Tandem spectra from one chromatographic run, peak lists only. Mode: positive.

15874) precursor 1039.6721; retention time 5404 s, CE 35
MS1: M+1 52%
# m/z	intensità
502.371	2455
503.402	3613
504.479	840
520.385	9999
521.391	9589
522.499	2337
534.454	704
535.416	501
623.315	669
624.375	1401
625.310	503

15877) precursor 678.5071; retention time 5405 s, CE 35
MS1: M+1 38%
# m/z	intensità
251.079	2293
332.327	1583
422.374	2929
425.079	2888
440.518	6782
468.507	2116
477.056	4201
478.701	3205
481.903	879
494.207	1251
495.554	2245
496.423	9999
582.742	2477
659.372	3681
660.386	4514
661.382	1428

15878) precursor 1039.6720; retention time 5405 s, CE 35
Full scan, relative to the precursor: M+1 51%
# m/z	intensità
502.479	2783
503.432	3361
504.516	1634
520.347	7787
521.354	9999
522.426	4072
534.517	918
535.463	911
623.331	754
624.358	1261

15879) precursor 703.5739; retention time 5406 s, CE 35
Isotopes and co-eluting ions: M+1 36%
# m/z	intensità
287.176	634
405.324	854
430.496	539
474.727	837
520.629	504
522.740	840
545.167	766
564.444	2452
574.517	495
605.519	1304
627.578	928
649.350	2154
661.363	1903
686.430	1656
687.568	9999

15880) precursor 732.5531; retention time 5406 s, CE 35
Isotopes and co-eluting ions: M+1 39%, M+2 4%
# m/z	intensità
591.548	9999

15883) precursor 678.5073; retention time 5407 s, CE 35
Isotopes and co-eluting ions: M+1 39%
# m/z	intensità
202.073	2729
228.099	695
243.183	906
348.353	2107
380.150	1329
440.144	1117
450.095	1071
462.985	1188
493.592	1780
495.357	5732
496.392	762
517.355	912
638.642	3200
649.909	765
656.325	2170
659.951	9999
660.800	6879
661.440	1003

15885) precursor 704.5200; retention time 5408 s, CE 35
# m/z	intensità
563.364	1068
626.526	639
685.526	9999
686.612	1538

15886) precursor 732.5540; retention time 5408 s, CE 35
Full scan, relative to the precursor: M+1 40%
# m/z	intensità
577.549	472
591.509	9999

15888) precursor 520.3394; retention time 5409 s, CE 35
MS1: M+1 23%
# m/z	intensità
184.012	1776
502.444	9999
503.414	2934

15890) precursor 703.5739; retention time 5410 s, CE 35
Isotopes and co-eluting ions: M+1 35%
# m/z	intensità
365.971	2019
379.662	480
400.754	2391
422.898	2095
520.355	741
550.032	629
563.441	1180
564.470	2783
583.584	612
591.604	1002
596.447	1575
614.016	405
627.440	900
669.570	405
686.574	9130
687.438	9999

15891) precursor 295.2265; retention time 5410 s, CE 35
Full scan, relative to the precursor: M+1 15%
# m/z	intensità
277.274	9999

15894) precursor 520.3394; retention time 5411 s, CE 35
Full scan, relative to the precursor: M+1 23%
# m/z	intensità
183.995	1824
502.424	9999
503.440	2575

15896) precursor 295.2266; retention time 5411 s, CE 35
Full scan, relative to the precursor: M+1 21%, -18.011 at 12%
# m/z	intensità
277.190	9999

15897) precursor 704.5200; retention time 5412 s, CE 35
# m/z	intensità
365.345	462
563.486	458
685.519	9999
686.447	1578

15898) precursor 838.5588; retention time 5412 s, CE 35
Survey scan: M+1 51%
# m/z	intensità
653.537	9999

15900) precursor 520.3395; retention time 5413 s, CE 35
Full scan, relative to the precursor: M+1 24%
# m/z	intensità
184.054	1874
502.423	9999
503.424	3447

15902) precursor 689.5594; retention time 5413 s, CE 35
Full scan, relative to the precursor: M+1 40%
# m/z	intensità
665.626	403
671.452	9999
672.257	418

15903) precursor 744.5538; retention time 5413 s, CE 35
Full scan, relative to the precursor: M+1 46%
# m/z	intensità
603.609	9999

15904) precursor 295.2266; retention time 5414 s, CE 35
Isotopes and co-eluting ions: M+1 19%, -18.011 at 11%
# m/z	intensità
277.179	9999

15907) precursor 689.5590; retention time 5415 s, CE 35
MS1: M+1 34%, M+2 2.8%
# m/z	intensità
438.124	509
671.493	9999

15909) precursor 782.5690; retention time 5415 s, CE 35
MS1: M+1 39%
# m/z	intensità
262.151	9999
508.364	1982
597.750	2961
665.667	2817
738.476	3989

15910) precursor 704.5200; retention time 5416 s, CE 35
# m/z	intensità
364.395	1027
366.451	829
440.311	437
563.399	808
685.467	9999
686.515	4116

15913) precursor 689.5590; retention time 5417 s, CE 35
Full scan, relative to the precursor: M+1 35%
# m/z	intensità
612.305	407
670.699	644
671.578	9999

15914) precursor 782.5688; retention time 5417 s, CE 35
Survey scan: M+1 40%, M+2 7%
# m/z	intensità
262.216	4362
263.017	1091
404.730	965
465.340	890
485.418	5273
500.496	1150
502.502	4863
504.499	1189
518.664	911
520.586	2019
522.220	1969
599.569	1246
614.945	1323
641.425	9999
706.543	1631
727.243	1909
763.901	6557
765.513	1422

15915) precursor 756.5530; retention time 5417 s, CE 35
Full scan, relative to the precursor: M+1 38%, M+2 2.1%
# m/z	intensità
362.219	2451
375.155	5468
419.707	3574
463.229	6591
474.572	6616
479.775	5995
497.668	3581
547.526	9999
572.688	4091
575.405	3715
616.544	9262
721.646	7929

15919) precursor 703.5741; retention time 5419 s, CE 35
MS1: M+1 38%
# m/z	intensità
563.318	1424
626.448	564
685.461	9999
686.455	3845

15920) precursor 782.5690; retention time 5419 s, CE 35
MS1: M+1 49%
# m/z	intensità
262.111	9999
262.896	1496
388.319	1154
390.231	679
427.517	712
502.491	2746
504.488	3354
518.434	2068
523.111	1940
563.231	1442
591.349	1074
641.734	5346
708.281	982
724.365	1537
734.599	1351
739.703	2156
764.864	735
773.353	2546

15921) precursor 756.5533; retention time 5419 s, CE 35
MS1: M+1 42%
# m/z	intensità
497.711	5927
555.522	9999
616.568	4240
648.911	2010
676.943	6435

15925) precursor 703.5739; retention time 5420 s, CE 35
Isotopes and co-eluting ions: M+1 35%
# m/z	intensità
563.499	1535
626.685	849
685.456	9999
686.569	4917

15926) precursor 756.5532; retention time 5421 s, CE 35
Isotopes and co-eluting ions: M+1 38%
# m/z	intensità
262.122	7045
388.772	1177
478.543	1179
496.514	5654
500.281	2697
573.280	1048
575.335	1936
575.984	1644
606.683	997
614.308	9999
614.946	5170
615.619	6362
618.021	2485
685.483	945
689.566	1960
710.308	1206
724.303	1484
727.198	2585

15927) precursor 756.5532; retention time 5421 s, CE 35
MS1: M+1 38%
# m/z	intensità
275.190	2254
337.651	2320
339.409	2510
389.083	3149
454.983	1695
477.454	2459
478.536	1262
501.400	6620
551.260	2418
571.464	5371
573.596	854
574.626	1730
595.938	2588
615.715	1516
684.021	2001
698.539	3908
722.267	2876
739.645	9999

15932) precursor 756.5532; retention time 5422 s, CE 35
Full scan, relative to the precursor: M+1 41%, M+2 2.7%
# m/z	intensità
397.807	421
478.438	1153
496.419	3484
500.463	2705
502.587	540
518.185	643
564.373	1030
583.213	509
614.515	9999
615.595	3266
638.006	999
640.547	539
668.400	429
697.762	570
709.171	539
721.114	2369
727.014	718
739.002	1975

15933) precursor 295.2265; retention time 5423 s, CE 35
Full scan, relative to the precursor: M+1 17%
# m/z	intensità
277.284	1568
278.188	9999

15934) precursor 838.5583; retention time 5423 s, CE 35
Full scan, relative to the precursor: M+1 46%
# m/z	intensità
653.619	9999

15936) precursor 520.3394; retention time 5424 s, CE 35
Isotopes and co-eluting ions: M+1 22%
# m/z	intensità
184.021	1625
502.420	9999

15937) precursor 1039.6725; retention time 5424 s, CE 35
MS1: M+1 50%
# m/z	intensità
502.378	3484
520.365	9999
534.476	854
623.391	1055

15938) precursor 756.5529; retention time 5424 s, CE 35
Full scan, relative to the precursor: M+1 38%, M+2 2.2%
# m/z	intensità
225.865	4296
262.002	8861
415.067	2773
441.913	5414
458.251	2522
496.192	7031
500.443	9999
545.827	2361
561.557	3542
565.308	4362
570.638	4665
614.496	5873
615.525	7958
617.341	5976
620.649	2051
712.798	2575
723.218	3674
738.151	2274

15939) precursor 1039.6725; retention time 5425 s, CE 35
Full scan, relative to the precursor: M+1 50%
# m/z	intensità
502.464	3476
503.482	2895
520.349	9999
521.390	6230
534.523	868
535.389	879
623.325	935
624.484	1087

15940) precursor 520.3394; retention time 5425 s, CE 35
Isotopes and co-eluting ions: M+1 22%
# m/z	intensità
183.993	1974
184.970	511
503.394	6767
504.484	9999

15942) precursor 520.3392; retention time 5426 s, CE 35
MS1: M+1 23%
# m/z	intensità
183.978	1692
502.402	9999

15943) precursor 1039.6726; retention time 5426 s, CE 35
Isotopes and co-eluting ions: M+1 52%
# m/z	intensità
502.399	3527
520.377	9999
534.483	734
623.253	1062

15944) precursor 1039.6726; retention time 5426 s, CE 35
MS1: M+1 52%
# m/z	intensità
502.436	3833
503.469	2065
520.392	9999
521.371	8876
534.529	503
535.559	909
623.340	1324
624.391	755
981.035	585

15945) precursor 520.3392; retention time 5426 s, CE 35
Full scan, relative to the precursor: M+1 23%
# m/z	intensità
183.998	1407
185.120	542
503.376	9999
504.542	5698

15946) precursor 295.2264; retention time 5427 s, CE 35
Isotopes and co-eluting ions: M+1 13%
# m/z	intensità
277.343	3193
278.179	9999

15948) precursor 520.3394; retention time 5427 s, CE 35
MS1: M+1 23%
# m/z	intensità
184.083	1562
502.421	9999

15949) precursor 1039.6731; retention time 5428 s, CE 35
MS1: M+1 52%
# m/z	intensità
502.378	4204
520.336	9999
534.442	803
623.221	1199

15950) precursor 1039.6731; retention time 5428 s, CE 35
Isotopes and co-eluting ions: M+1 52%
# m/z	intensità
502.424	3376
503.435	1008
520.373	9999
521.384	3711
534.454	477
623.303	849
624.328	501

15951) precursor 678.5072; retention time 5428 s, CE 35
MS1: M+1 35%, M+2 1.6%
# m/z	intensità
421.649	3632
524.514	9999
659.601	4079

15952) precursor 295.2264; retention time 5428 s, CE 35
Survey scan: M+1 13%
# m/z	intensità
278.128	9999

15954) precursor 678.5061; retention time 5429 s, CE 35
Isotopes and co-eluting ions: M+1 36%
# m/z	intensità
336.318	976
349.859	1308
364.311	1252
410.236	1633
422.245	2084
425.319	9999
464.541	1871
469.542	1319
478.794	1586
495.539	1080
496.362	4458
505.719	2429
629.696	1714
633.185	1846
641.841	7250
642.569	1774
659.816	4851
660.492	7553

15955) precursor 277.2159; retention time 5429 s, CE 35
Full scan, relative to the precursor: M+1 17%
# m/z	intensità
121.028	1277
135.077	1660
147.028	1817
149.029	2563
161.114	2641
163.038	2610
165.158	4077
171.085	1434
175.076	1648
179.156	4326
185.052	1229
189.154	1330
207.169	3049
217.253	1940
221.172	2531
235.248	5771
241.166	5200
259.222	9999

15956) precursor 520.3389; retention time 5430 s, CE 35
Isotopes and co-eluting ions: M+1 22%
# m/z	intensità
184.030	1390
185.063	690
502.684	652
503.706	1310
504.466	9999

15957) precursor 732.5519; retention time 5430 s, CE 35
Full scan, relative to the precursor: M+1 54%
# m/z	intensità
591.520	9999

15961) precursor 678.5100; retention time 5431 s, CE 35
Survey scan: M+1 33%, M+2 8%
# m/z	intensità
224.190	7206
271.260	849
384.228	500
425.161	6088
440.318	572
537.544	710
549.448	3437
574.427	642
609.554	1535
611.231	1180
642.319	2325
660.075	9999
661.147	1819
661.878	2527
663.277	1055

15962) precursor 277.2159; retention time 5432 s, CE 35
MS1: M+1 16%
# m/z	intensità
134.939	1531
147.086	1280
149.064	1654
161.093	1428
163.053	2112
165.175	3220
175.173	1664
177.134	1050
179.143	3383
185.195	1169
193.191	1444
207.068	3298
217.157	1792
221.132	1683
231.242	2514
235.233	3969
241.135	4287
259.253	9999

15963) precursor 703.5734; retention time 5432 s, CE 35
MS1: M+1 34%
# m/z	intensità
359.259	517
487.405	600
494.272	1846
543.468	5497
564.606	1542
662.252	1825
686.560	9999
687.672	4865

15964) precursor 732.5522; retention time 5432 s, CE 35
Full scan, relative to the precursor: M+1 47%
# m/z	intensità
591.511	9999

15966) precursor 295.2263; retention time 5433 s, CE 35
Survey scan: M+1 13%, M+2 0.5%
# m/z	intensità
277.174	9999

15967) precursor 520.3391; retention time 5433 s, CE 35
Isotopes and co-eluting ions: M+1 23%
# m/z	intensità
184.002	1659
502.417	9999
503.491	2966

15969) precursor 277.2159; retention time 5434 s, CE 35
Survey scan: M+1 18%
# m/z	intensità
121.028	1200
135.095	2081
147.055	1806
149.072	2993
161.060	2949
163.058	2175
165.064	4487
175.141	1434
177.154	1794
179.123	4548
189.087	1094
207.150	3071
217.233	1670
221.104	2395
231.252	3322
235.245	5112
241.234	6025
259.135	9999

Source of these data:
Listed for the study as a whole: food metagenome, blank sample
Instrument: LTQ-FT (Thermo Fisher Scientific)
Sample: food: Bread; organism: food metagenome
Dataset: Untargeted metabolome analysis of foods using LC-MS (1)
